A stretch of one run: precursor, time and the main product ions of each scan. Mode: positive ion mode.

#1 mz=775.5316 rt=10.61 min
775.532:999 773.596:22 709.477:60 614.575:30 597.561:19 596.558:78 534.480:21 532.467:52 521.310:23 520.298:60 519.294:176 498.315:33 497.307:94 355.072:22 282.281:56 264.267:21 206.896:24 196.866:22 123.041:18

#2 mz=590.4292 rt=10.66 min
588.551:36 588.490:28 588.428:25 588.217:37 587.552:104 587.227:48 534.468:77 533.473:326 532.468:999 335.259:28 314.273:21 313.268:41 282.277:40 265.272:38 264.268:52 226.946:21 218.920:45 216.923:53 197.079:26 90.977:30 83.062:22 82.946:47 80.948:105

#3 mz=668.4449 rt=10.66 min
665.482:35 608.506:27 534.479:61 533.475:367 532.470:999 226.952:39 158.967:36

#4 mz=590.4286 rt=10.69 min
588.460:96 588.233:58 587.550:99 587.502:71 587.457:53 587.230:46 534.477:101 533.474:498 532.471:999 514.249:25 511.212:28 310.312:28 265.271:102 264.268:256 216.925:41 158.966:90 82.946:59 80.947:124

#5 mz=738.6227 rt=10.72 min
738.625:999 736.614:152 736.500:29 735.590:22 735.505:57 570.480:41 533.472:50 532.470:155 500.398:22 482.383:16 474.375:16 295.151:21 264.274:38 226.953:153 158.965:260 90.978:65

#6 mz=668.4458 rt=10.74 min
666.537:16 666.472:16 665.501:32 665.457:26 608.522:16 534.483:70 533.474:296 532.470:999 309.131:17 281.140:17 226.959:19 197.079:16 123.044:16

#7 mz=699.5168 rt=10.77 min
699.516:999 697.646:131 697.501:202 696.525:98 570.479:61 532.476:53 359.222:88 226.952:181 195.102:61 158.962:66

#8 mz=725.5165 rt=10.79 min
725.521:999 723.513:144 723.411:34 722.508:26 686.409:23 685.434:54 497.308:80 469.278:85 385.233:23 282.281:24 264.267:22 226.952:81 216.923:56

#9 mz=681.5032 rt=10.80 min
681.503:999 679.490:697 678.458:78 620.425:128 367.224:58 349.173:58 226.953:120 218.917:92 216.924:142 158.963:77 90.977:68

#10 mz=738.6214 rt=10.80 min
738.625:999 736.604:246 736.493:51 735.554:39 735.455:45 692.518:53 680.490:35 674.500:46 673.504:65 670.369:36 570.488:48 226.951:61 216.924:51 158.966:44 90.978:40 83.060:52

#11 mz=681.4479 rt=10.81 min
681.449:999 679.489:94 679.356:9 678.510:19 678.467:30 678.366:10 620.430:29 547.490:10 546.488:20 272.099:10 257.078:13 226.952:30 216.923:33 193.081:9 158.967:16

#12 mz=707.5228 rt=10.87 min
707.522:999 705.512:67 705.401:18 636.464:60 216.930:29

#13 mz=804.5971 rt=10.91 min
804.596:999 802.532:36 801.551:41 751.539:95 738.506:46 737.520:67 614.502:26 226.954:94 216.923:31 158.964:24

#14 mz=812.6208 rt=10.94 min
812.622:999 809.444:13 753.544:17 752.537:31 751.533:51 654.599:8 618.582:10 547.488:8 282.280:9 218.919:12 216.922:10 90.975:10

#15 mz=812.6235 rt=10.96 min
812.622:999 751.536:14 654.603:11 637.591:6 636.591:7 226.954:8 218.926:5 216.924:12 158.962:6

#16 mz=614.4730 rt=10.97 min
612.492:61 611.336:52 548.493:50 547.489:432 546.486:999 264.271:61 226.953:87 218.920:60 216.923:160 158.965:106

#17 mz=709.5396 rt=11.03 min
709.537:999 707.521:234 707.171:16 706.506:233 585.503:16 584.492:17 546.481:16 366.214:29 365.211:30 295.154:19 216.920:17

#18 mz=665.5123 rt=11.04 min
665.510:999 663.497:202 663.357:22 662.515:57 546.484:27 311.292:21 226.953:33 179.067:25 139.075:19 123.043:17

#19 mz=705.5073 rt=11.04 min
705.507:999 703.586:47 703.518:60 703.412:31 702.605:62 702.540:72 638.504:39 637.472:36 421.232:62 367.224:42 366.209:60 365.205:100 362.925:25 341.307:37 237.113:25 226.953:74 197.077:26 179.067:25

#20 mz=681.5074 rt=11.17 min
681.506:999 679.520:156 678.512:215 397.233:66 342.216:45 341.209:104 121.099:40

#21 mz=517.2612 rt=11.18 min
517.259:999 515.355:53 515.242:126 502.235:36 488.217:62 264.268:52

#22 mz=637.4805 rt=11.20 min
637.480:999 635.445:24 634.506:24 313.274:28 226.952:28 123.118:26

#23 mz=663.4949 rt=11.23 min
663.495:999 661.481:202 661.377:80 267.118:65 178.903:84 162.910:55

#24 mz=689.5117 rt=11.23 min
689.512:999 687.558:147 687.497:79 687.390:40 686.539:132 686.437:58 673.503:46 621.531:52 621.440:65 620.535:240 620.462:40 620.425:39 619.528:555 560.498:41 237.113:42 221.113:35 216.927:37 90.978:34

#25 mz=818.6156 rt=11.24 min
818.612:999 816.646:15 815.663:25 815.560:22 619.523:15 233.114:15 195.100:15

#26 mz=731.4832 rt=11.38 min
729.559:63 666.510:26 665.502:106 664.498:398 663.495:853 600.525:49 599.522:301 598.517:999 578.424:19 577.422:58 479.347:48 478.327:21 477.328:31 90.978:33

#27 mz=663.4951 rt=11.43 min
663.495:806 661.478:59 661.353:69 660.519:73 599.521:264 598.517:999 351.234:41 313.272:34 235.127:33 181.080:35

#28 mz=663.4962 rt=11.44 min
663.496:813 661.540:49 661.486:62 661.415:36 661.361:37 660.584:53 660.535:48 600.540:29 599.522:320 598.518:999 407.255:29 313.276:96 221.115:29 164.921:29

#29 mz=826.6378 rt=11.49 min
826.640:999 824.604:27 823.637:18 823.550:23 691.544:16 690.518:29 689.510:98 663.494:17 599.528:27 598.516:20 226.955:21 137.057:21

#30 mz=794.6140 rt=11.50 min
794.613:999 665.513:14 663.498:34 599.509:16 484.333:16 216.922:15

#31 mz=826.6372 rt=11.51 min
826.637:999 824.618:21 824.543:33 691.535:18 690.523:21 689.512:39 663.496:40 307.150:19 264.269:19

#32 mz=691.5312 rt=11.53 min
691.530:999 689.511:201 622.531:31 621.486:38 620.527:183 463.354:85 406.269:96

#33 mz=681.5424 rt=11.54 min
681.543:999 679.525:196 679.455:27 614.479:25 613.471:31 193.085:28 123.041:33

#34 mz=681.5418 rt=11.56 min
681.543:999 679.525:118 679.390:19 237.110:17

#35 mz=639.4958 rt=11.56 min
639.497:999 637.359:61 237.107:52 195.099:53 164.919:56

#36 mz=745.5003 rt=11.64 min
745.501:190 743.602:98 742.656:91 680.519:47 679.518:173 678.515:487 677.511:999 675.498:57 620.531:50 619.529:160 612.534:57 489.251:83 197.078:48 83.061:195

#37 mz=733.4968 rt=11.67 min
731.551:28 667.518:87 666.511:461 665.510:999 664.503:35 663.488:106

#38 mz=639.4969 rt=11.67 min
639.498:999 575.526:68 574.515:166 383.253:75 313.270:60 123.040:92

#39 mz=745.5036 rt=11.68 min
686.433:31 685.441:29 679.518:54 678.513:100 677.509:340 620.523:56 619.526:138 612.536:58 197.081:29 84.065:89 83.061:999

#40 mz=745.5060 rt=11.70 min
743.617:22 686.435:15 685.435:63 679.527:40 678.509:81 677.510:174 621.531:13 620.531:46 619.524:101 612.528:26 84.063:47 83.061:999

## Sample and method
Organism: Kyphosus
MS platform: maXis
Study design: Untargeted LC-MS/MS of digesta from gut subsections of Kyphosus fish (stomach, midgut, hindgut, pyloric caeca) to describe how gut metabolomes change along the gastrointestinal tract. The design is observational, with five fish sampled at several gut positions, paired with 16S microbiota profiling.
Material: gut digesta
Method: polar C18, ESI positive, DDA, maXis HD
Gut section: midgut 1
Extract: 50% MeOH/H2O
Project: Fishgut Samples from Kona June 2019
